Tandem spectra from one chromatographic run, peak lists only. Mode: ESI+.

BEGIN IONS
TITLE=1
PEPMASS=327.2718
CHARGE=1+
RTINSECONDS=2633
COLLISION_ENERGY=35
143.115 2
155.123 4
169.033 2
199.115 3
213.161 7
227.178 4
249.282 10
281.180 3
291.276 4
309.220 100
END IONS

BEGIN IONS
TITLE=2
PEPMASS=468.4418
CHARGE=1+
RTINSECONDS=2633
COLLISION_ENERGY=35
328.220 9
368.330 100
412.287 5
END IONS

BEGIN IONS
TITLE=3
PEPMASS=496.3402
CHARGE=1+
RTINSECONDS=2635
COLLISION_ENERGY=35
184.176 33
464.990 2
476.920 2
478.328 100
479.339 19
END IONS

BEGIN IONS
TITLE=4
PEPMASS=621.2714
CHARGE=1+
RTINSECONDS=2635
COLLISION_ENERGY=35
487.318 2
529.180 2
533.285 6
561.267 100
562.297 9
589.216 11
593.322 25
594.360 4
END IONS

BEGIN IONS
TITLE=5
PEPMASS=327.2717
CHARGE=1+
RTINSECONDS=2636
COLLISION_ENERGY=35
129.091 4
143.062 4
155.193 2
183.088 3
199.124 3
213.180 6
227.104 4
249.174 10
291.356 4
309.161 100
END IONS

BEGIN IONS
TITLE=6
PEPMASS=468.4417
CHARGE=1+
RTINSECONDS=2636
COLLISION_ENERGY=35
311.362 22
328.226 10
368.339 100
412.355 5
450.192 3
END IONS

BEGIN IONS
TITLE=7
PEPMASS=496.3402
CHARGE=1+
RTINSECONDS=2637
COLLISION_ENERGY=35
184.111 37
333.253 4
478.303 100
479.343 21
END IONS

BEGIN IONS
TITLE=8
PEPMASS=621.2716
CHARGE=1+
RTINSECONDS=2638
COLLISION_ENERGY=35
487.298 2
529.132 3
533.303 6
561.320 100
562.287 10
589.301 11
593.322 28
594.420 4
END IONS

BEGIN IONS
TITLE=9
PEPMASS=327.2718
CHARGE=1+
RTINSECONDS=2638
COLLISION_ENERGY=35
111.112 3
129.129 4
143.172 2
155.129 3
183.146 2
213.178 4
227.157 5
249.250 10
291.253 4
309.187 100
END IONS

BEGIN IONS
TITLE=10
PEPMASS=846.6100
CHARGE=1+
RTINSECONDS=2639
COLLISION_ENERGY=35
363.331 41
561.619 28
621.508 35
667.340 89
710.903 28
794.021 29
817.843 41
818.843 31
826.498 27
828.051 100
END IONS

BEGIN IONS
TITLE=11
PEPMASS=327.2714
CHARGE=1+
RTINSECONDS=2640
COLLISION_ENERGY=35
129.111 6
143.104 4
155.132 5
169.220 3
213.051 9
227.168 6
281.212 4
291.192 5
309.248 100
310.210 23
END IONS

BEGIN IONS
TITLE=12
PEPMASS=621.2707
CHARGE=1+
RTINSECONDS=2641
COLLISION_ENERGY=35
487.409 3
529.274 3
533.340 6
561.266 100
562.253 11
589.355 9
593.286 27
594.327 3
END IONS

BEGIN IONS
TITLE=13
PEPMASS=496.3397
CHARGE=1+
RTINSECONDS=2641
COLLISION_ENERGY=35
184.098 29
333.245 4
465.274 3
478.357 100
END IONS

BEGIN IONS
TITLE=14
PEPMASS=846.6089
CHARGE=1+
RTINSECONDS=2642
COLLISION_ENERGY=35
363.257 16
575.345 16
604.310 17
649.749 20
667.440 100
811.319 20
818.726 15
828.413 39
829.201 23
836.817 16
END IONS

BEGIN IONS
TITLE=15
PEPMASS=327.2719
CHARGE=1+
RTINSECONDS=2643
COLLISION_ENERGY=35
129.053 4
199.132 3
213.060 8
227.009 7
249.105 10
281.296 3
291.274 5
307.338 3
309.271 100
310.247 16
END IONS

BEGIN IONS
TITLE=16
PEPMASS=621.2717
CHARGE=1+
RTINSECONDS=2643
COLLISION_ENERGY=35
487.267 2
529.179 3
533.285 5
561.306 100
562.236 9
588.734 2
589.338 7
593.286 25
594.305 3
END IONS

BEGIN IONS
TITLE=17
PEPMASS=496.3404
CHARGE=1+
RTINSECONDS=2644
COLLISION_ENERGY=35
184.167 31
333.220 9
478.313 100
479.316 4
END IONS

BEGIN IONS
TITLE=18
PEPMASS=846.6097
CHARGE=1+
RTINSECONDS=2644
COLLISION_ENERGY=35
363.271 58
453.313 35
515.621 21
539.790 26
658.393 32
667.698 100
730.804 25
770.894 21
799.492 23
828.463 75
END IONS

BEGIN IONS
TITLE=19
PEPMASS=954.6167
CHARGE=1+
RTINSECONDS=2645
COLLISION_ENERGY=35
456.534 15
521.742 25
595.401 22
613.715 100
757.427 26
883.258 19
915.895 17
917.990 16
935.938 18
936.555 30
END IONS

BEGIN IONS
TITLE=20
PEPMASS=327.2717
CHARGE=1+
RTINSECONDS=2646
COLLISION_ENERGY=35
128.983 3
143.114 3
213.069 6
227.113 5
249.224 8
281.161 3
291.225 5
307.276 2
309.112 100
310.193 18
END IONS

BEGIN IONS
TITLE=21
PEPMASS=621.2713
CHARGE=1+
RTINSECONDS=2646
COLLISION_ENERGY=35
529.303 3
533.327 6
561.296 100
562.297 12
589.267 12
593.352 26
594.363 3
END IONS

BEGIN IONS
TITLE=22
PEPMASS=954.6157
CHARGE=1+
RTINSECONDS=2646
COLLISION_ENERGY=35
584.138 15
595.354 26
607.650 15
613.278 100
638.167 27
699.441 23
792.037 19
818.274 24
934.982 35
935.989 49
END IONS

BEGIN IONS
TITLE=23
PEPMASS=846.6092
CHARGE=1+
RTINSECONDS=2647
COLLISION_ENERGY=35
347.315 18
529.390 17
667.681 100
703.470 20
705.369 26
758.461 34
800.528 39
808.232 26
809.615 18
828.288 30
END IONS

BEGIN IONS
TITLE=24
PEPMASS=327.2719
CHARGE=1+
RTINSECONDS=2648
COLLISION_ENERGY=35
97.058 3
129.109 5
143.110 3
213.143 6
227.096 5
249.054 12
281.141 4
291.332 5
309.204 100
310.208 20
END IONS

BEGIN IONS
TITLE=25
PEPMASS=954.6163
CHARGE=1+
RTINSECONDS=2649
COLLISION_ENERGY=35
325.363 11
613.517 100
625.728 14
747.231 11
764.336 13
789.889 12
812.744 18
833.558 10
935.859 33
936.690 34
END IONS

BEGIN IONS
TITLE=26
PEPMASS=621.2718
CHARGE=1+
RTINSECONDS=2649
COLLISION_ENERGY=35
529.254 3
533.325 6
561.317 100
562.289 11
589.219 10
593.356 26
594.309 2
END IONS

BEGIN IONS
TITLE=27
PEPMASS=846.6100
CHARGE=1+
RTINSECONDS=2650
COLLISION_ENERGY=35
588.812 22
620.451 25
667.379 72
705.511 27
800.497 19
808.636 22
811.890 20
827.691 40
828.550 100
846.620 21
END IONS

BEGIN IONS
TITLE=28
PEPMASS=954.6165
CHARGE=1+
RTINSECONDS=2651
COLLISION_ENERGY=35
335.303 5
503.488 2
521.468 2
595.510 12
613.423 100
757.291 8
END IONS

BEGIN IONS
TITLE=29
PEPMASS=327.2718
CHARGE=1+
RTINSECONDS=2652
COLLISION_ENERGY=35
129.097 4
143.129 4
169.145 2
213.150 6
227.153 6
249.313 8
267.056 2
281.275 2
291.224 4
309.174 100
END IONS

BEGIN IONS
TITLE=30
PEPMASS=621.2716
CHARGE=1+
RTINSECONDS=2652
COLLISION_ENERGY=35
487.278 2
529.213 3
533.259 6
561.279 100
562.355 10
589.244 10
593.272 25
594.417 4
END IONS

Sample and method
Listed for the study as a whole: Physcomitrium patens, blank sample
MS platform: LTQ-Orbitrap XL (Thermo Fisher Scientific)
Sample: organism: Physcomitrium patens; treatment: 18O treatment; strain: Gransden; tissue: gametophore
Study: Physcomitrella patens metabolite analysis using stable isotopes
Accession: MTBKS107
